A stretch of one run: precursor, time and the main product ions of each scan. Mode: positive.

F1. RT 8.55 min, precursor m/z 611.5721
611.5687 100,
59.0615 24,
356.0664 8,
355.0692 8,
59.0719 3

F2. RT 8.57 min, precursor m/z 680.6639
680.6639 100,
663.4503 52,
607.3875 20,
551.3261 13,
59.0626 12,
495.2660 8,
439.2027 4,
604.6008 3,
622.6163 1,
381.3017 1,
383.3182 1,
575.5207 1

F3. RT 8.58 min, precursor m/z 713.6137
713.6202 100,
519.4969 17,
59.0634 16,
696.4927 15,
519.2690 10,
655.5081 10,
440.3495 7,
633.4511 6,
195.0394 3

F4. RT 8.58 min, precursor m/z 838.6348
653.5424 100,
644.5871 64,
652.5454 24,
761.5104 22,
761.4840 17,
791.5435 12,
773.5381 10,
217.0207 8,
651.5407 8,
697.6340 5,
791.5674 5,
756.5421 5,
697.5200 5,
653.6024 5,
643.5970 5,
559.5054 3,
387.2868 3,
652.5665 2

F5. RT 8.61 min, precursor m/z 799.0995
411.0456 100,
217.0172 54,
605.0751 34,
799.1104 19,
587.0498 2,
635.5814 2,
393.0295 2

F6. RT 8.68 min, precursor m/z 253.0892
195.0359 100,
116.9682 77,
59.0631 42,
253.0895 13,
134.9786 6,
88.9366 3,
152.9893 3,
114.9527 3

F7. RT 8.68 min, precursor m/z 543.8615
367.1923 100,
543.8600 46,
537.3933 23,
163.0135 2,
537.4314 2

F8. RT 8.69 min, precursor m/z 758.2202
758.2177 100,
281.0506 13,
503.1057 13,
429.0881 8,
415.0339 6,
341.0169 6,
355.0703 5,
299.0606 3,
221.0834 3,
359.0247 2,
147.0669 1,
207.0320 1,
326.9644 1,
225.0458 1,
475.0044 1,
266.9967 1,
149.0448 1,
295.1046 1,
741.1824 1,
324.9850 1,
755.7706 1

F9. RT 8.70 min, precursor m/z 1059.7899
1001.7704 100,
1048.7723 65,
184.0724 7,
1011.6783 7,
887.6889 6,
1022.7252 3,
1000.7724 3,
1049.7745 2

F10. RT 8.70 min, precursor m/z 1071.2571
1011.6797 100,
887.6848 95,
1071.2522 20,
1012.6846 18,
888.6856 13,
1049.7740 10,
865.7005 8,
1048.7802 6,
1050.7755 4

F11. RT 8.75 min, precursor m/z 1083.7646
1025.7742 100,
1070.7504 38,
1074.7856 26,
1075.7845 21,
1024.7751 5,
184.0721 5,
1037.7028 4,
1011.6831 4,
913.6991 3,
887.6819 3

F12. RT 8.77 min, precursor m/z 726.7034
726.7042 100,
59.0619 10,
685.4351 8,
668.5960 8,
532.4896 7,
668.6311 5,
611.5221 2,
341.3001 2,
532.3105 2,
425.3375 2,
709.5308 2,
668.6530 1

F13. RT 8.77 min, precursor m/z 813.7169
796.6907 100,
813.7255 52,
558.4626 51,
530.4314 41,
628.5372 34,
540.4449 21,
512.4225 15,
650.6077 5,
627.5309 2

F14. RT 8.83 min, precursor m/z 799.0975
411.0473 100,
217.0180 57,
605.0771 35,
799.1057 22,
587.0631 5,
393.0384 3

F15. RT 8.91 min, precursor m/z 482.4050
482.4011 100,
283.1775 73,
133.0857 29,
177.1152 12,
239.1527 10,
421.9221 9,
89.0623 7,
465.3796 7,
195.0362 4,
399.9886 4,
361.9825 4,
89.0663 4,
227.2047 3,
128.9535 2,
380.0190 2,
236.8274 2

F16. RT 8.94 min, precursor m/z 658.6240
658.6290 100,
585.5388 10,
59.0652 6,
459.2701 5,
292.3026 4,
311.0466 3,
598.2283 3,
593.3882 3,
623.4212 2,
593.3672 2,
641.4561 2,
581.5272 2,
283.0156 2,
640.6396 1,
464.3715 1,
412.3587 1,
315.2085 1,
292.3100 1,
641.4096 1

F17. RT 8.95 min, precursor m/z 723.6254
706.5044 100,
723.6270 81,
59.0632 17,
663.4585 10,
663.4436 5,
705.5056 4,
705.6574 3,
625.5037 3,
603.5162 3,
663.5090 2

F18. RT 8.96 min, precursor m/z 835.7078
835.7118 100,
184.0732 38,
715.4651 17,
371.0558 12,
673.6319 11,
641.5026 9,
59.0620 9,
565.0884 7,
715.4349 7,
818.6869 6,
185.0771 6,
775.4943 5,
650.5034 5,
217.0175 5,
550.5168 4,
748.5107 4,
564.4705 3,
775.4118 3,
673.5696 2,
253.0910 2,
565.0706 2

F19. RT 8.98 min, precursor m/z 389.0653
195.0360 100,
116.9684 34,
371.0540 22,
389.0660 8,
134.9783 5,
152.9886 2

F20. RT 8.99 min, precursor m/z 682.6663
682.6582 100,
664.6600 63,
665.4649 52,
577.5114 45,
383.3139 33,
409.3245 27,
311.2940 14,
411.3480 13,
569.4051 9,
665.4982 7,
609.3932 7,
577.5417 7,
496.2640 6,
488.5047 6,
264.2784 5,
398.3618 4,
286.2750 3,
268.2643 3,
59.0602 3,
608.3937 2,
265.2481 2

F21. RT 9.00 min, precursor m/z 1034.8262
976.7670 100,
1034.8207 22,
184.0722 5

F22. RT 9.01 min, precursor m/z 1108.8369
1050.7863 100,
1108.8472 25,
1026.7712 10,
1064.7556 4,
786.5446 3,
184.0732 3

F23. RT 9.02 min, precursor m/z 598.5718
581.5506 100,
283.2615 50,
325.3087 47,
255.2313 40,
297.2808 32,
598.5767 29,
265.2486 20,
563.5734 14,
163.1524 9,
219.2112 8,
247.2379 6,
237.2190 6,
199.1715 5,
149.1360 4,
312.2627 4,
213.1880 4,
285.2770 4,
101.0570 4,
153.1239 4,
265.2646 4,
95.0836 3,
257.2478 2

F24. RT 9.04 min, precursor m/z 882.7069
882.7020 100,
697.5039 98,
688.6747 52,
688.6935 30,
865.7323 20,
688.6453 18,
687.6864 14,
59.0629 14,
879.6953 12,
688.5990 4,
59.0720 3

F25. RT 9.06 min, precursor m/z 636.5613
529.4609 100,
517.4552 36,
545.4523 36,
473.3984 29,
203.1059 27,
161.0950 23,
546.4736 20,
578.5238 16,
275.1682 16,
237.1022 12,
339.2849 12,
556.4531 11,
619.5409 10,
217.1576 9,
261.1486 9,
276.1760 8,
530.4633 8,
219.1070 8,
545.4768 7,
601.5141 7,
601.5325 7,
247.1628 6,
59.0653 5,
264.2711 4,
406.1955 4,
619.6251 4,
195.0361 3,
97.0676 3,
337.0267 2,
337.2599 2,
293.1693 2

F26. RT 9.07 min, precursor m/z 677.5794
59.0629 100,
579.5324 87,
617.1939 49,
292.3011 28,
270.2815 21,
431.5269 7

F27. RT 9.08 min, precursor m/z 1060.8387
1002.7862 100,
1060.8362 23,
184.0732 4

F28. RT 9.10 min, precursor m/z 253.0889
195.0366 100,
116.9686 75,
59.0635 40,
253.0899 13,
134.9791 6,
114.9525 3,
152.9890 3,
88.9379 3

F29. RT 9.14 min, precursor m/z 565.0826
371.0538 100,
195.0354 27,
329.0092 17,
310.9948 7,
353.0427 4,
268.9487 3,
116.9673 3

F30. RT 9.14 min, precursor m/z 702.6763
59.0629 100,
563.5515 65,
604.5335 34,
195.0309 29,
629.5926 26,
59.0731 18,
642.3582 17,
419.2622 14

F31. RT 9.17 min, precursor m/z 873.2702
873.2631 100,
59.0610 4,
59.0684 2

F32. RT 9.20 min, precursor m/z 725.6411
725.6378 100,
59.0629 54,
195.0363 3,
723.2170 2,
531.4861 2,
627.5505 1,
584.5035 1,
531.2795 1

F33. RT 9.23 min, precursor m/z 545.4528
545.4542 100,
219.1004 15,
427.0125 14,
508.9515 11,
293.1725 10,
380.9596 8,
123.1150 6,
275.1659 6,
233.1487 5,
298.9539 3,
95.0861 2,
351.2783 2,
81.0712 2

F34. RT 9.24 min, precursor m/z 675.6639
360.3518 100,
640.6268 98,
675.6649 27,
658.6373 5

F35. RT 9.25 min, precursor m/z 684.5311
529.4612 100,
411.3471 50,
383.3196 32,
551.5015 31,
203.1059 26,
161.0957 23,
545.4544 23,
473.3908 21,
579.5203 16,
439.3738 15,
680.6241 14,
341.0192 11,
473.4109 11,
467.4098 10,
429.0808 8,
501.4543 7,
523.4761 6,
579.5493 6,
355.0676 6,
276.1687 6,
221.0794 5,
259.1703 5,
217.1556 5,
355.0872 4,
281.0548 4,
546.4470 4,
429.1005 3,
221.1237 3,
309.2799 3,
359.0202 3,
546.4740 3,
667.4666 2,
275.1750 2,
219.0999 2,
473.1840 2,
471.8801 2

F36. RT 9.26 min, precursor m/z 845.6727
681.6212 100,
845.6768 31,
680.6233 15,
516.4598 13,
186.9944 7,
104.9955 3,
682.6409 3,
762.5127 2,
732.5515 2,
516.9708 2,
516.4973 2

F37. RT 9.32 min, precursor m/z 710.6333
710.6276 100,
692.6837 47,
411.3449 33,
409.3326 30,
605.5399 28,
437.3583 17,
577.5204 14,
465.3867 6,
495.4462 3,
368.3781 3,
439.3760 3,
328.3171 3,
310.3148 3,
577.5016 2,
693.6949 2,
674.6911 2,
360.3463 2,
265.2591 2,
437.4069 2,
339.2883 1,
306.3300 1,
109.1044 1,
516.4941 1

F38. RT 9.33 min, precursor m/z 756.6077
756.6002 100,
696.5767 33,
337.2416 17,
355.2497 9,
714.5764 3,
360.3511 1,
714.6127 1,
551.4967 1,
397.2832 1,
415.2979 1,
754.1954 1

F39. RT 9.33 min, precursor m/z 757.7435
697.5817 100,
100.1131 62,
337.2386 35,
338.2441 29,
355.2497 18,
715.6028 11,
684.6337 8,
356.2521 7,
696.5880 5,
699.4890 5,
532.4921 5,
434.3190 4,
83.0878 3,
361.3543 3,
675.5951 2,
398.2932 2

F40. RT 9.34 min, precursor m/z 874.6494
680.6166 100,
874.6421 77,
217.0173 46,
545.4999 4

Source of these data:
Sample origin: Mus musculus
Sample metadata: method: positive ion mode; genotype: db/m control; material: Retina; health: control
Dataset: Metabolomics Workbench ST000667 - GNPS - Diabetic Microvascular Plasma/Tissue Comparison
